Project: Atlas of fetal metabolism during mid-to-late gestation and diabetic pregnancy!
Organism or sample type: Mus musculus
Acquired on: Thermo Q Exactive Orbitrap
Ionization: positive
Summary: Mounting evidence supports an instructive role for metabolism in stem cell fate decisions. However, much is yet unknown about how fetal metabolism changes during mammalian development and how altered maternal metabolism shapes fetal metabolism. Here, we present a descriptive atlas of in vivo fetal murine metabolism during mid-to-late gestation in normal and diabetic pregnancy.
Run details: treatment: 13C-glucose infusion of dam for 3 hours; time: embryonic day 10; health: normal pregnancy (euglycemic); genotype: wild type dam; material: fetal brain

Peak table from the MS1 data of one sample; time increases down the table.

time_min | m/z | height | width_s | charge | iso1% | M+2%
6.84 | 278.0185 | 2.8e4 | 16 | - | - | -
6.84 | 220.0637 | 2.0e4 | 20 | - | - | -
6.84 | 362.1006 | 1.9e4 | 16 | - | - | -
6.84 | 178.0709 | 1.8e4 | 13 | - | - | -
6.84 | 219.0974 | 1.7e4 | 36 | - | - | -
6.84 | 274.1866 | 1.7e4 | 46 | - | - | -
6.84 | 243.1372 | 1.6e4 | 33 | - | - | -
6.84 | 120.0753 | 1.6e4 | 13 | - | - | -
6.84 | 104.0994 | 1.5e4 | 40 | - | - | -
6.84 | 104.0821 | 1.5e4 | 36 | - | - | -
6.84 | 219.0380 | 1.5e4 | 13 | - | - | -
6.84 | 416.1553 | 1.4e4 | 26 | - | - | -
6.84 | 314.0840 | 1.3e4 | 13 | - | - | -
6.84 | 89.0714 | 1.2e4 | 36 | - | - | -
6.84 | 221.9875 | 1.1e4 | 16 | - | - | -
6.89 | 212.0108 | 1.4e5 | 26 | - | - | -
6.89 | 212.1773 | 1.3e5 | 42 | 1 | 8 | -
6.89 | 164.0292 | 1.2e5 | 20 | - | - | -
6.89 | 193.0945 | 1.0e5 | 72 | - | - | -
6.89 | 235.0800 | 5.6e4 | 91 | - | - | -
6.89 | 212.0516 | 4.5e4 | 30 | - | - | -
6.89 | 236.0724 | 3.8e4 | 78 | - | - | -
6.89 | 181.0331 | 3.8e4 | 20 | - | - | -
6.89 | 233.0627 | 3.2e4 | 26 | - | - | -
6.89 | 375.1167 | 3.0e4 | 20 | - | - | -
6.89 | 121.0627 | 2.9e4 | 20 | - | - | -
6.89 | 312.1156 | 2.3e4 | 16 | - | - | -
6.89 | 310.1123 | 2.0e4 | 20 | - | - | -
6.89 | 135.0666 | 1.9e4 | 40 | - | - | -
6.89 | 190.0496 | 1.8e4 | 40 | - | - | -
6.89 | 392.1206 | 1.8e4 | 13 | - | - | -
6.89 | 252.0484 | 1.8e4 | 36 | - | - | -
6.89 | 317.1536 | 1.4e4 | 36 | - | - | -
6.89 | 117.0700 | 1.4e4 | 33 | - | - | -
6.89 | 323.0632 | 1.1e4 | 13 | - | - | -
6.95 | 263.0732 | 1.6e5 | 20 | 1 | 10 | -
6.95 | 212.1303 | 1.1e5 | 36 | - | - | -
6.95 | 290.1341 | 8.8e4 | 23 | 1 | 13 | -
6.95 | 217.0678 | 8.5e4 | 20 | - | - | -
6.95 | 120.0522 | 8.2e4 | 17 | - | - | -
